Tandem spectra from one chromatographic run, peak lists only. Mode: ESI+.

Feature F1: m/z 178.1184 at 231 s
91.0545;6 107.0121;12 119.0505;20 122.9719;6 133.0331;9 140.9504;6 152.9889;5 155.9751;7 178.1222;100

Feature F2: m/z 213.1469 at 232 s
84.9584;7 131.9276;15 143.9915;9 149.9333;7 162.0086;12 162.9747;7 167.9562;8 170.9459;10 195.1176;16 196.1235;7 197.0468;10 202.0817;8 204.9326;7 213.1450;100

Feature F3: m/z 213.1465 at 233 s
84.9626;5 117.0717;10 143.9972;3 151.1134;6 170.9483;4 173.9572;5 180.0628;4 189.0472;5 195.1195;5 213.1451;100

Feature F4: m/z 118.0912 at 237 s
94.9407;100 114.9563;72

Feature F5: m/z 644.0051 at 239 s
136.0166;10 154.9804;9 243.0635;10 319.1889;12 321.1385;10 349.1263;11 356.9019;14 437.9733;12 443.2712;10 477.6618;10 560.1295;14 614.1497;11 632.9656;13 644.0090;100

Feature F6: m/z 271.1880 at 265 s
93.0680;4 98.0590;4 211.1755;5 217.9348;4 221.9507;5 224.9370;4 230.1064;4 231.1477;5 234.0243;6 235.0109;5 236.1264;4 252.0895;4 256.2613;4 271.1852;100

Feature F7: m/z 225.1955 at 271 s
100.1135;14 119.9687;8 121.0632;6 122.0721;8 143.1189;8 155.9729;8 165.0546;8 173.0365;7 184.9693;8 203.9395;7 204.9825;12 207.1447;7 213.9967;9 225.1938;100

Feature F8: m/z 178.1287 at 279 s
119.0496;91 135.9289;100 149.0199;66 165.9816;41

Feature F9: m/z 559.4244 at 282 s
77.0094;35 99.0819;29 117.0908;63 175.1326;100 358.0456;30 367.1256;33 500.9203;39 504.9056;34 515.2719;35 515.6819;40 524.8060;34 541.3945;83 541.4389;31 559.4231;56

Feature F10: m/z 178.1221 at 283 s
81.0697;8 91.0524;17 112.9109;9 119.0508;10 121.0272;8 128.9547;11 129.0668;18 129.9966;10 151.0769;12 154.9830;11 172.9468;5 178.1239;100

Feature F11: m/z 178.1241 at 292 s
103.0324;8 105.0101;5 119.0507;29 123.1188;7 125.9613;5 135.0678;8 137.0927;15 164.1535;8 167.0136;10 178.1217;100

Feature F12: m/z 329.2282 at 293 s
117.0673;7 120.0820;8 133.0862;8 165.1578;7 177.0048;10 207.1172;7 215.0865;7 243.0628;8 259.1219;9 276.9628;8 277.1588;9 281.1191;11 300.2162;8 329.2331;100

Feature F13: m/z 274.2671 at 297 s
100.0783;55 199.0817;100 218.8716;58 225.0052;87 229.9566;61 247.9913;82 250.9486;58 254.1154;82 257.2680;55

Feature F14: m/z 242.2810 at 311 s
111.0450;77 170.9637;100 173.0621;64 217.1136;87 219.0232;59 225.1640;44 228.9138;62 231.0028;46

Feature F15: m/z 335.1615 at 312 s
112.9535;8 129.0240;7 212.0353;7 216.9197;7 228.2135;12 244.0756;10 258.8757;9 283.1499;9 285.0739;11 292.1402;11 292.8216;7 304.0127;8 309.1644;8 335.1599;100

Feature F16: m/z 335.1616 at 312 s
87.0431;7 97.0992;4 105.0663;4 118.9929;6 155.0914;9 157.0659;5 204.9004;5 223.1698;5 231.1104;5 233.0890;6 242.9643;5 301.1555;5 313.2045;5 335.1634;100

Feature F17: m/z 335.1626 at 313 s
81.0705;10 98.0586;7 162.9964;6 167.0572;6 233.1245;7 234.8596;8 251.1106;8 258.8771;7 267.0616;6 295.0147;9 299.1219;11 312.0034;8 333.2031;6 335.1639;100

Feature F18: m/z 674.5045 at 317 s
114.0568;23 117.0899;56 118.0944;25 155.0957;40 158.9660;23 233.1562;23 233.1827;32 299.8907;33 387.0117;28 424.8168;25 577.8308;26 634.3371;24 657.5025;23 674.5096;100

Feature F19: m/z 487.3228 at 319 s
95.0853;7 114.9203;10 145.0661;11 244.9964;8 282.9374;8 287.0881;10 292.8943;7 314.2833;15 363.0021;9 391.0249;11 397.8176;7 408.0300;10 468.1509;9 487.3217;100

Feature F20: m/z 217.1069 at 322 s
129.0702;45 134.9615;39 154.9385;55 178.0744;55 193.9967;77 194.9600;45 205.1368;100 207.0875;70

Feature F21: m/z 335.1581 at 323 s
119.0865;3 139.1113;3 157.1298;6 214.0951;3 227.2089;4 228.2033;4 237.1101;3 279.2296;5 280.2322;3 286.9492;4 291.1097;3 312.0600;4 333.2263;3 335.1589;100

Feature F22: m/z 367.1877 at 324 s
94.0365;7 175.1340;8 179.0700;6 191.0254;8 287.1630;5 289.1210;7 317.0703;6 317.2301;5 339.2073;6 342.8383;8 343.0236;7 347.1443;7 355.8752;5 367.1881;100

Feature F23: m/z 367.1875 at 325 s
99.9867;6 117.0918;7 120.9850;7 189.1720;10 201.1196;6 218.0832;7 245.1936;6 257.0286;6 266.1441;6 316.0350;5 327.2080;5 367.1903;100

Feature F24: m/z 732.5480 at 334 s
77.0500;16 117.0896;21 117.9971;14 175.1308;19 219.9179;14 323.2314;20 349.2523;15 492.9972;14 507.9001;15 558.1270;15 589.1222;15 642.9517;17 645.7642;17 732.5508;100

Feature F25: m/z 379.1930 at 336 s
80.9477;10 115.9595;11 121.0941;7 137.0466;7 145.1031;7 168.9779;6 237.0854;10 239.1456;6 251.1880;8 318.7924;6 345.9247;9 377.1646;14 377.2234;15 379.1895;100

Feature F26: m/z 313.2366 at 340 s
105.0298;7 113.0972;6 124.0843;8 125.0858;6 163.0743;7 177.1281;7 189.0330;7 228.1679;6 239.9313;8 248.9004;6 249.2141;8 267.2303;12 296.2958;9 313.2336;100

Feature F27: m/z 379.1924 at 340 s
115.9551;9 133.0878;17 165.0831;9 198.0604;7 206.9320;7 238.8340;9 304.0804;11 332.0058;9 335.7674;10 338.0968;10 338.9064;8 349.2287;7 363.1808;7 379.1897;100

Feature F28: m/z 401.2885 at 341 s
108.9593;10 115.9589;7 133.9712;14 177.0884;8 229.9233;8 265.0304;11 277.2084;8 304.1660;9 312.8750;7 321.1252;8 324.8815;7 366.9929;15 399.2417;9 401.2911;100

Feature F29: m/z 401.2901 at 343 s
115.9605;100 117.9610;40 125.9937;39 149.0118;44 154.9844;39 203.1792;40 205.0344;42 212.9137;39 215.1438;65 253.0836;52 298.1797;60 305.0714;50 366.9997;60 382.2731;47

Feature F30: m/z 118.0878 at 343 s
91.0559;5 100.0378;8 118.0843;100

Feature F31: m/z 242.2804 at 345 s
99.0450;46 132.9667;63 137.1341;100 178.9713;74 193.0038;51 218.9112;71 219.0698;66

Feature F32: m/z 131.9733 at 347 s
86.0956;100 91.0569;9 125.9610;5

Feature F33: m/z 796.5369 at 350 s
269.2024;6 295.1786;12 358.8199;11 424.1513;9 440.2663;7 612.9587;8 641.6577;9 729.9122;13 732.9698;8 747.0772;8 778.0358;7 793.5125;6 794.9533;9 796.5425;100

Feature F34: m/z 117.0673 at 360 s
76.9331;100 115.0533;59

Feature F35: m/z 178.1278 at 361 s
91.0541;94 119.0501;100 120.0528;96 121.0612;51 154.9409;72 155.9744;51 159.1172;62

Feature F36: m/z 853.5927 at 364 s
284.1189;7 302.8654;6 337.0234;6 385.0865;9 432.8760;11 546.8579;7 673.1794;8 680.5496;7 795.3985;6 830.0426;7 833.5552;6 849.6402;15 850.5951;9 853.5862;100

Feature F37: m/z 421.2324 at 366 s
121.0651;3 146.9709;3 146.9825;4 176.9002;4 203.0467;4 221.0474;4 315.2715;4 321.1425;12 322.1304;5 380.8752;3 382.9697;4 419.1362;7 419.2815;4 421.2358;100

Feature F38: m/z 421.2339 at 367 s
108.0433;5 111.1157;9 120.0792;8 146.9803;6 147.1196;8 170.9587;7 203.0428;7 267.2782;12 298.9090;8 321.1346;20 322.1425;5 370.8691;7 419.2096;6 421.2320;100

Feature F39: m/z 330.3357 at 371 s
84.0741;7 91.0552;6 142.9597;5 186.0709;5 201.1483;6 218.8274;9 229.1224;7 287.9228;8 288.9241;11 308.2130;6 312.3262;12 330.3320;100

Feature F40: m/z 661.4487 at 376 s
87.0422;9 228.2042;8 259.0045;13 266.9700;9 345.0747;10 458.8735;8 495.1244;9 504.1844;8 515.3836;9 604.0079;13 641.9534;8 647.1822;11 654.5179;8 661.4410;100

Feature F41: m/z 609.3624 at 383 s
219.1594;6 276.9335;8 290.9304;6 320.1655;7 351.1863;8 499.0074;10 526.9250;7 537.3688;6 570.9030;8 589.2896;8 590.9861;9 593.9147;6 605.0439;10 609.3652;100

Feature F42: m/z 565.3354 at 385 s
119.0882;12 131.9756;11 152.0413;7 264.8203;7 270.8136;11 293.0180;7 355.1835;5 438.1211;12 466.2053;6 507.3271;11 510.3087;6 563.2720;8 563.4763;7 565.3285;100

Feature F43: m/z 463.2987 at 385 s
135.1019;8 136.0618;8 147.1165;8 168.9846;7 198.9184;10 235.1413;11 265.0196;9 272.0356;13 278.0369;9 399.7561;10 431.0432;7 439.2121;10 460.3059;6 463.3003;100

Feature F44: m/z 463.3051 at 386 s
128.9504;5 276.1741;14 283.2646;7 328.8717;7 336.9214;6 377.1960;8 384.1554;6 384.9280;5 461.2118;5 463.3019;100

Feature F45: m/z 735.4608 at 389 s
174.9998;11 312.0922;9 320.2133;10 385.2045;10 401.2465;9 438.2061;9 517.9999;14 677.0807;11 689.4447;9 731.5029;9 732.5073;10 733.3375;9 733.5206;9 735.4529;100

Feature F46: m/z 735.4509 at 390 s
175.1352;7 179.1026;11 233.1755;14 309.9751;12 321.6529;9 339.0826;9 398.0813;9 462.8636;7 510.3720;6 585.3971;7 632.4131;7 691.2944;10 731.4987;7 735.4545;100

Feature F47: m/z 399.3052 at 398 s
90.0950;8 151.1084;7 207.9212;9 242.0156;7 343.2222;6 355.2021;7 358.2253;8 366.9336;9 368.0010;7 377.0052;8 397.2212;8 397.2791;8 397.3310;6 399.3088;100

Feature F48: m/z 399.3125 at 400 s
131.0546;8 215.0981;8 231.9214;9 243.9928;10 244.1392;8 282.0988;7 320.2121;7 380.2679;5 399.3080;100

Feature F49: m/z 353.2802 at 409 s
75.0195;31 77.0015;23 79.0211;26 85.1025;28 93.0389;20 97.0121;25 111.0515;20 113.1285;19 123.0071;28 295.2818;36 304.8948;26 313.2737;26 313.2955;36 331.3004;100

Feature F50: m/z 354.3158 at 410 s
77.0028;19 89.0445;33 95.0157;25 113.0799;19 117.0708;46 131.0824;19 149.0986;23 175.0261;22 223.0903;20 314.2859;21 331.3073;100 332.3014;32 334.0182;29 354.3208;56

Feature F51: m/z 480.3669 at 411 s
117.0701;8 117.0926;6 133.0907;7 186.9128;7 239.1448;7 265.1612;7 292.2224;8 378.8383;9 433.8294;7 437.3572;7 463.0710;8 465.3770;14 477.3141;7 480.3689;100

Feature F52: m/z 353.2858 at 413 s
76.0248;27 97.1040;23 99.0627;22 107.0548;27 153.1527;25 163.1445;24 283.2537;26 296.2805;24 313.2956;34 324.3705;30 331.3022;100 332.3067;42 349.3121;30 353.2891;24

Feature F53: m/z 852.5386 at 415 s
87.0415;16 235.9626;15 335.2200;16 356.2578;15 499.3653;15 543.8747;20 545.0735;17 587.9295;15 625.1027;17 805.5219;15 836.3699;17 848.2358;15 848.5921;18 852.5384;100

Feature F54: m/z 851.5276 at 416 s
87.0424;8 169.0995;6 199.9888;5 444.1866;4 475.2141;5 508.2997;6 555.1945;6 589.3572;6 771.9833;6 805.5378;14 847.5724;5 848.5508;5 848.5903;7 851.5363;100

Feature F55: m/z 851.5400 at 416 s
147.1136;7 316.1500;4 357.3541;5 411.2347;4 478.9628;5 512.2902;5 543.9744;4 589.3648;4 641.9540;5 805.5354;9 807.9397;4 844.1505;6 847.5714;13 851.5364;100

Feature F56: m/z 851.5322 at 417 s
87.0418;9 133.0829;5 241.0150;5 276.1396;6 369.3140;4 444.7450;6 460.9902;4 730.9169;4 745.0101;5 784.9977;5 805.5323;11 806.5353;9 848.5817;13 851.5368;100

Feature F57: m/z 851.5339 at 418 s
113.0592;5 133.1055;6 429.2072;5 474.4407;4 696.4213;5 711.4431;6 760.5503;8 795.5058;6 805.5361;11 806.5321;9 847.5762;6 848.5980;7 848.8396;6 851.5330;100

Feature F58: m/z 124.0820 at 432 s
123.0910;15 124.0382;17 124.0649;13 124.0864;100

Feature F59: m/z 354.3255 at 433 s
103.0641;8 131.0924;15 147.0864;18 177.1402;9 217.0928;13 230.1391;10 251.2777;15 311.3238;10 313.1407;11 313.6773;8 329.2828;11 331.3025;100 332.2975;29 338.3383;11

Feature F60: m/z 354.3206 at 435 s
75.0237;14 96.9245;9 117.9014;13 131.0889;33 287.9280;10 310.3145;8 313.2944;46 321.3138;8 331.3040;100 332.3134;12 337.2346;8 338.3394;10 349.3187;22 354.3186;27

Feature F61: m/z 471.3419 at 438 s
201.0880;90 269.8563;70 297.0309;100 300.8294;85 302.8294;63 303.9886;58 371.0248;93 380.1992;60 400.2777;65 412.7600;75 425.7387;63 453.3333;73 467.5355;73 468.5355;70

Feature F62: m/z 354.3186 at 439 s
95.0147;10 133.0995;10 165.0558;9 179.0462;10 195.1793;9 230.8674;9 283.2421;8 310.3105;9 331.3058;100 333.3025;8 338.3530;11 340.8305;8 350.3010;8 354.3149;17

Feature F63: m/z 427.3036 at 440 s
149.1361;4 151.1515;8 185.8900;4 203.1289;7 207.9206;5 235.1304;5 329.0182;4 382.8244;4 425.2891;10 427.3040;100

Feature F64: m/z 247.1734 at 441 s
91.0537;5 124.0870;100 125.0892;12 135.0790;5 148.0859;12 149.0901;11 165.1047;6 189.1139;6 207.0614;6 207.9407;6 212.1400;7 221.1558;8

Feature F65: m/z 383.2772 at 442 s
133.1039;7 171.1412;10 183.1720;6 209.2245;5 214.1698;8 222.1909;15 262.1557;5 347.7933;6 351.6940;8 359.3284;5 365.3277;7 381.3542;11 383.2761;100

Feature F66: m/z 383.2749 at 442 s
87.0445;5 96.0139;6 167.9710;6 169.0227;7 175.1004;9 175.1351;6 179.1824;5 192.0913;6 213.1162;6 291.1926;5 326.9265;5 327.1443;6 381.3340;10 383.2785;100

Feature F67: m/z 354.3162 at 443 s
77.0057;16 93.0366;14 113.0773;14 131.0890;24 149.1094;14 177.1274;16 295.2776;15 313.2939;51 331.2619;18 331.3016;100 332.3043;41 339.3494;16 349.3191;14 354.3206;79

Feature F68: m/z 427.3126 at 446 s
207.1657;5 233.1759;6 285.8134;8 317.1301;5 363.8170;6 384.7504;8 425.2174;6 427.3065;100

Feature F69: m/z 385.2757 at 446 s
114.0092;5 123.0406;5 129.0655;6 143.0174;6 161.0673;6 169.0407;8 173.1353;6 199.0819;6 232.9028;7 337.2749;9 338.3330;9 383.2797;100

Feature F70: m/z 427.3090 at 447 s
99.0808;6 163.0709;10 183.0773;6 284.8078;9 337.0841;8 344.1944;9 357.1056;5 373.7176;9 385.3018;6 427.3044;100

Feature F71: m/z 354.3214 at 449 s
77.0091;25 79.0221;11 103.0579;8 131.0885;26 141.1080;9 161.1341;8 310.3091;13 313.2958;19 314.2937;10 325.8111;13 331.3002;100 332.2996;16 333.3050;9 354.3192;38

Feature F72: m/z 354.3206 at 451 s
77.0043;11 95.0143;10 96.0146;8 99.0844;8 107.0574;7 131.0885;9 295.2759;10 313.2907;45 314.2952;7 331.3036;100 332.3023;17 349.3210;15 351.2903;8 354.3212;34

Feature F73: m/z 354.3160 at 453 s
83.0840;12 95.0139;17 97.1006;10 109.0970;10 131.0894;9 133.0627;12 147.0832;13 313.2915;32 316.3002;11 331.3030;100 332.3098;13 332.7429;10 349.3194;10 350.3173;10

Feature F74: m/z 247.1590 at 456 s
109.8963;7 121.1113;10 124.0873;100 149.0919;6 165.1157;8 169.0802;10 189.1066;8 206.1381;9 229.0765;8

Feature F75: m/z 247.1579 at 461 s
96.0591;4 107.0615;10 124.0867;100 125.0869;9 139.1564;8 166.1217;12 189.1129;6 206.1425;11 212.1437;16 230.1248;7 231.1378;6

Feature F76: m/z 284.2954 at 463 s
88.0760;5 102.0907;5 113.0561;4 130.0919;4 149.1350;8 191.1814;3 200.1991;4 208.8847;4 225.2259;3 241.8633;5 242.2826;9 265.2553;9 284.2966;100

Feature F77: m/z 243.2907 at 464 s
85.1001;100 86.1053;21 197.1513;17 201.0564;14 210.9240;12 213.8894;19 232.9024;15

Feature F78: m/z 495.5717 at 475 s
243.2838;18 335.0884;16 377.1595;11 377.2209;18 476.4080;16 495.5691;100

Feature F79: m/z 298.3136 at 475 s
85.0668;13 123.1126;8 138.0536;5 237.1441;6 257.2477;10 263.2364;6 272.0908;8 279.2791;7 296.3033;5 298.3105;100

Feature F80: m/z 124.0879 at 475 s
83.0599;14 124.0870;100

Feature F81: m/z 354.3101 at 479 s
77.0046;13 85.1061;9 95.0168;28 96.0155;8 99.0637;8 113.0313;15 131.0913;12 147.0816;8 165.0975;8 190.8435;9 313.2918;29 314.2358;8 331.3041;100 332.3040;29

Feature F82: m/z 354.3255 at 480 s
77.0034;17 108.0530;14 114.0826;11 117.0723;11 131.0896;30 149.0989;10 265.2206;11 303.2754;11 313.2928;34 314.2913;16 331.2990;100 331.8038;11 332.3039;36 349.3242;20

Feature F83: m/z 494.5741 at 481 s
89.0533;82 93.0369;71 205.1062;65 282.8062;76 353.1795;47 355.0059;50 363.1462;100 369.9238;74 435.3752;68 440.8496;53 492.4891;74

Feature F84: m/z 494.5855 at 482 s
84.0430;94 158.9577;100 214.1611;94 253.1141;56 327.2162;66 405.7364;56 476.3821;100 485.8102;59 492.3705;56

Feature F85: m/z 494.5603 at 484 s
76.0401;9 175.1398;10 205.1099;6 215.0724;8 217.1572;12 342.7689;7 402.2129;12 491.3240;7 492.5592;6 492.9913;10 494.5639;100

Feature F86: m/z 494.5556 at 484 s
125.0616;9 133.0833;9 157.1192;6 169.0490;7 190.1080;6 190.9026;8 269.0635;7 333.2919;6 477.0475;8 492.2925;5 494.5627;100

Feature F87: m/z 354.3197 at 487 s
77.0058;12 95.0169;17 113.1339;12 117.0717;18 147.0837;17 295.2865;18 313.2881;51 314.2934;22 331.3018;100 332.3104;55 333.3098;13 349.3156;13 350.3194;32 354.3203;78

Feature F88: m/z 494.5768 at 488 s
99.1213;100 162.9093;60 175.1138;44 189.1594;51 203.1772;49 219.9776;51 302.8256;47 418.2967;47 435.2811;49 437.1715;60 491.6005;40 492.2367;36

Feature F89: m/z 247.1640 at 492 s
124.0884;100 125.0919;5 148.0846;16 188.0864;8 247.1651;24

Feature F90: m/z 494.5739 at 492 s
87.0367;8 103.0321;7 175.1462;7 320.9958;7 405.1668;5 478.8383;7 492.4130;5 494.5665;100

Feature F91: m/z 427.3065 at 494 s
184.1296;9 309.1082;5 333.1152;9 343.3040;9 345.0351;9 354.3670;17 384.7335;15 427.3064;100

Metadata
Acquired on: maXis
Study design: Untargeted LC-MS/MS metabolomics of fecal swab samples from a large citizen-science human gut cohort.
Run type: blank
Study: AmericanGut3K dataset
